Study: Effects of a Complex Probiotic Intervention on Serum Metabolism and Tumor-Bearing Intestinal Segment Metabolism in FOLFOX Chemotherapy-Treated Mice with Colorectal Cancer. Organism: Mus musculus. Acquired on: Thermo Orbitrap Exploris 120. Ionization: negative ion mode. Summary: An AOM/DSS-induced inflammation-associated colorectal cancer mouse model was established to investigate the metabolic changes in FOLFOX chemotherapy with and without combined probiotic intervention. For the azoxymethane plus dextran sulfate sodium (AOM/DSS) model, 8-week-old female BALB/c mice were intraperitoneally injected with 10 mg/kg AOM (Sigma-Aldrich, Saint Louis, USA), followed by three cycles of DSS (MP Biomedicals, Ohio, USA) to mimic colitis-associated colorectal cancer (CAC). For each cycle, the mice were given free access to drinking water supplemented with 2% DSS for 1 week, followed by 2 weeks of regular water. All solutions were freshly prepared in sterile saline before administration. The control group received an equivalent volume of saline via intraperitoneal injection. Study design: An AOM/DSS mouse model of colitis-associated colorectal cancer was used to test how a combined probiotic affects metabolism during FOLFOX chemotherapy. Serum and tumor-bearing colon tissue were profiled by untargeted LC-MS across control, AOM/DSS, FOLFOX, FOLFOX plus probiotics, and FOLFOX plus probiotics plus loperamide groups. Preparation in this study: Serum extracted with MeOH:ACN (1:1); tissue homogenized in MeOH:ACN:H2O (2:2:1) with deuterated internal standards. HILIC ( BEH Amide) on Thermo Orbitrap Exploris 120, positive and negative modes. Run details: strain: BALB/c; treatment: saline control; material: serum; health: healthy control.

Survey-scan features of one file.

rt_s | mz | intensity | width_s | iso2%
148 | 283.242 | 2.1e4 | 4 | -
149 | 599.318 | 2.9e5 | 3 | -
149 | 537.232 | 9.7e4 | 3 | -
149 | 249.149 | 3.8e4 | 4 | -
149 | 188.092 | 3.4e4 | 3 | -
149 | 429.081 | 1.3e5 | 2 | -
149 | 261.006 | 5.8e4 | 7 | -
149 | 492.077 | 4.0e4 | 3 | -
149 | 244.896 | 2.6e4 | 7 | -
150 | 595.287 | 1.7e6 | 3 | -
150 | 491.336 | 6.0e4 | 7 | -
151 | 647.318 | 1.9e5 | 5 | -
152 | 102.038 | 2.6e5 | 3 | -
152 | 267.992 | 1.8e5 | 5 | -
152 | 359.150 | 1.1e5 | 4 | -
152 | 382.168 | 1.1e5 | 3 | -
152 | 299.185 | 5.2e4 | 6 | -
152 | 237.097 | 4.6e4 | 4 | -
152 | 220.031 | 4.1e4 | 6 | -
152 | 544.266 | 4.1e4 | 8 | -
152 | 247.076 | 3.5e4 | 6 | -
152 | 283.966 | 2.5e4 | 5 | -
152 | 282.994 | 2.2e4 | 11 | -
152 | 98.024 | 1.7e6 | 10 | -
152 | 701.289 | 9.0e5 | 3 | 13
152 | 358.168 | 8.8e5 | 4 | -
152 | 327.216 | 5.5e5 | 3 | -
152 | 704.263 | 5.3e5 | 3 | -
152 | 717.262 | 4.9e5 | 3 | -
152 | 109.040 | 4.7e5 | 11 | -
152 | 101.024 | 3.9e5 | 4 | -
152 | 134.894 | 3.0e5 | 6 | -
152 | 106.041 | 2.8e5 | 10 | -
152 | 720.238 | 2.8e5 | 3 | -
152 | 73.029 | 2.8e5 | 4 | -
152 | 677.245 | 2.6e5 | 3 | -
152 | 139.025 | 2.6e5 | 3 | -
152 | 132.867 | 2.4e5 | 4 | -
152 | 140.009 | 2.3e5 | 3 | -
152 | 194.905 | 2.2e5 | 3 | -
152 | 165.005 | 2.2e5 | 4 | -
152 | 212.022 | 2.1e5 | 3 | -
152 | 214.107 | 2.0e5 | 10 | -
152 | 229.064 | 1.9e5 | 3 | -
152 | 96.020 | 1.7e5 | 3 | -
152 | 134.864 | 1.5e5 | 4 | -
152 | 211.108 | 1.5e5 | 4 | -
152 | 197.092 | 1.4e5 | 10 | -
152 | 283.067 | 1.3e5 | 3 | -
152 | 95.025 | 1.3e5 | 4 | -
152 | 314.063 | 1.3e5 | 3 | -
152 | 145.014 | 1.3e5 | 8 | -
152 | 184.012 | 1.2e5 | 4 | -
152 | 248.092 | 1.2e5 | 8 | -
152 | 71.013 | 1.1e5 | 3 | -
152 | 245.092 | 1.0e5 | 3 | -
152 | 253.143 | 1.0e5 | 5 | -
152 | 298.069 | 9.8e4 | 12 | -
152 | 204.029 | 9.7e4 | 6 | -
152 | 360.184 | 9.6e4 | 2 | -
152 | 390.212 | 8.3e4 | 2 | -
152 | 122.975 | 8.3e4 | 4 | -
152 | 341.109 | 7.7e4 | 3 | -
152 | 205.028 | 7.5e4 | 3 | -
152 | 160.040 | 7.4e4 | 6 | -
152 | 171.040 | 7.4e4 | 3 | -
152 | 200.041 | 7.3e4 | 5 | -
152 | 399.165 | 7.0e4 | 4 | -
152 | 169.833 | 6.9e4 | 2 | -
152 | 97.004 | 6.7e4 | 4 | -
152 | 170.832 | 6.2e4 | 4 | -
152 | 136.862 | 6.2e4 | 4 | -
152 | 138.987 | 6.1e4 | 19 | -
152 | 195.905 | 5.5e4 | 2 | -
152 | 389.019 | 5.4e4 | 3 | -
152 | 356.170 | 5.4e4 | 8 | -
152 | 158.938 | 5.1e4 | 4 | -
152 | 163.839 | 5.0e4 | 3 | -
152 | 91.028 | 4.8e4 | 4 | -
152 | 168.835 | 4.7e4 | 4 | -
152 | 157.025 | 4.7e4 | 4 | -
152 | 242.219 | 4.7e4 | 7 | -
152 | 126.904 | 4.6e4 | 4 | -
152 | 224.067 | 4.5e4 | 6 | -
152 | 254.113 | 4.5e4 | 2 | -
152 | 135.894 | 4.4e4 | 5 | -
152 | 260.076 | 4.3e4 | 3 | -
152 | 82.954 | 4.2e4 | 4 | -
152 | 105.989 | 4.1e4 | 6 | -
152 | 206.045 | 4.1e4 | 3 | -
152 | 274.103 | 4.1e4 | 6 | -
152 | 119.975 | 4.0e4 | 3 | -
152 | 182.003 | 3.9e4 | 2 | -
152 | 316.060 | 3.8e4 | 5 | -
152 | 113.035 | 3.7e4 | 12 | -
152 | 185.117 | 3.6e4 | 6 | -
152 | 102.031 | 3.5e4 | 14 | -
152 | 272.070 | 3.3e4 | 10 | -
152 | 223.133 | 3.3e4 | 11 | -
152 | 82.029 | 3.1e4 | 3 | -
152 | 239.128 | 3.1e4 | 15 | -
152 | 236.991 | 3.0e4 | 18 | -
152 | 134.046 | 2.9e4 | 8 | -
152 | 209.154 | 2.9e4 | 5 | -
152 | 175.035 | 2.7e4 | 4 | -
152 | 226.995 | 2.5e4 | 11 | -
152 | 251.201 | 2.4e4 | 5 | -
152 | 103.956 | 2.3e4 | 6 | -
152 | 381.007 | 2.2e4 | 4 | -
152 | 125.035 | 2.2e4 | 8 | -
153 | 75.008 | 3.6e5 | 8 | -
153 | 617.271 | 2.1e5 | 2 | -
153 | 125.899 | 1.2e5 | 49 | -
153 | 157.036 | 4.9e4 | 6 | -
153 | 297.169 | 4.9e4 | 4 | -
153 | 158.020 | 4.7e4 | 6 | -
153 | 263.037 | 3.7e4 | 10 | -
153 | 281.255 | 3.5e4 | 16 | -
153 | 135.970 | 3.1e4 | 5 | -
153 | 299.042 | 3.1e4 | 4 | -
153 | 211.133 | 2.7e4 | 15 | -
153 | 188.034 | 2.6e4 | 31 | -
153 | 401.180 | 2.5e4 | 8 | -
153 | 207.004 | 2.3e4 | 21 | -
153 | 137.010 | 2.2e4 | 16 | -
154 | 173.025 | 3.7e5 | 4 | -
154 | 215.082 | 2.7e5 | 4 | -
154 | 159.010 | 1.4e5 | 3 | -
154 | 172.029 | 9.1e4 | 4 | -
154 | 264.021 | 2.1e4 | 5 | -
154 | 193.024 | 2.1e4 | 7 | -
155 | 243.159 | 1.1e5 | 6 | -
155 | 485.067 | 2.4e4 | 11 | -
155 | 571.287 | 8.1e5 | 3 | -
155 | 316.087 | 8.1e4 | 3 | -
155 | 593.271 | 7.3e4 | 2 | -
155 | 404.062 | 5.5e4 | 3 | -
155 | 255.246 | 4.2e4 | 7 | -
155 | 204.063 | 4.2e4 | 4 | -
155 | 222.029 | 4.1e4 | 3 | -
155 | 165.067 | 3.0e4 | 3 | -
155 | 147.962 | 2.8e4 | 7 | -
155 | 260.088 | 2.2e4 | 12 | -
156 | 209.948 | 2.5e5 | 3 | -
156 | 246.073 | 2.3e5 | 6 | -
156 | 249.048 | 1.9e5 | 6 | -
156 | 322.059 | 1.7e5 | 5 | -
156 | 299.081 | 1.2e5 | 3 | -
156 | 286.001 | 7.9e4 | 3 | -
156 | 262.047 | 7.1e4 | 4 | -
156 | 351.131 | 5.1e4 | 3 | -
156 | 254.014 | 4.1e4 | 16 | -
156 | 148.970 | 4.0e4 | 15 | -
156 | 255.046 | 3.9e4 | 21 | -
156 | 427.117 | 3.1e4 | 3 | -
156 | 267.089 | 2.5e4 | 26 | -
156 | 219.006 | 2.4e4 | 11 | -
157 | 160.061 | 6.1e5 | 3 | -
157 | 356.152 | 3.9e5 | 3 | -
157 | 425.122 | 7.4e4 | 4 | -
157 | 216.086 | 5.7e4 | 6 | -
157 | 330.030 | 5.7e4 | 5 | -
157 | 342.086 | 4.8e4 | 8 | -
157 | 352.211 | 3.5e4 | 26 | -
157 | 265.074 | 2.1e4 | 31 | -
157 | 283.077 | 1.2e6 | 3 | 26
157 | 228.083 | 5.3e5 | 3 | -
157 | 369.176 | 4.0e5 | 3 | -
157 | 288.059 | 3.2e5 | 3 | -
157 | 102.038 | 2.3e5 | 9 | -
157 | 256.058 | 2.1e5 | 3 | -
157 | 510.270 | 1.8e5 | 3 | -
157 | 301.058 | 1.4e5 | 3 | -
157 | 232.064 | 1.2e5 | 10 | -
157 | 342.157 | 1.1e5 | 3 | -
157 | 429.152 | 1.0e5 | 3 | -
157 | 304.033 | 9.5e4 | 4 | -
157 | 445.126 | 9.0e4 | 3 | -
157 | 326.091 | 8.2e4 | 17 | -
157 | 398.121 | 8.1e4 | 4 | -
157 | 175.097 | 7.9e4 | 3 | -
157 | 204.079 | 7.1e4 | 3 | -
157 | 258.055 | 5.8e4 | 5 | -
157 | 174.076 | 5.8e4 | 4 | -
157 | 327.191 | 5.3e4 | 3 | -
157 | 156.066 | 5.1e4 | 5 | -
157 | 317.146 | 5.0e4 | 3 | -
157 | 159.056 | 4.5e4 | 10 | -
157 | 300.066 | 4.1e4 | 10 | -
157 | 215.064 | 4.0e4 | 7 | -
157 | 241.143 | 3.6e4 | 12 | -
157 | 455.218 | 3.4e4 | 8 | -
157 | 217.051 | 3.1e4 | 6 | -
157 | 279.252 | 2.7e4 | 9 | -
157 | 402.161 | 2.3e4 | 6 | -
157 | 225.148 | 2.1e4 | 6 | -
158 | 222.134 | 1.7e6 | 4 | -
158 | 152.995 | 1.3e6 | 3 | -
158 | 119.034 | 6.5e5 | 5 | -
158 | 366.202 | 3.6e5 | 3 | -
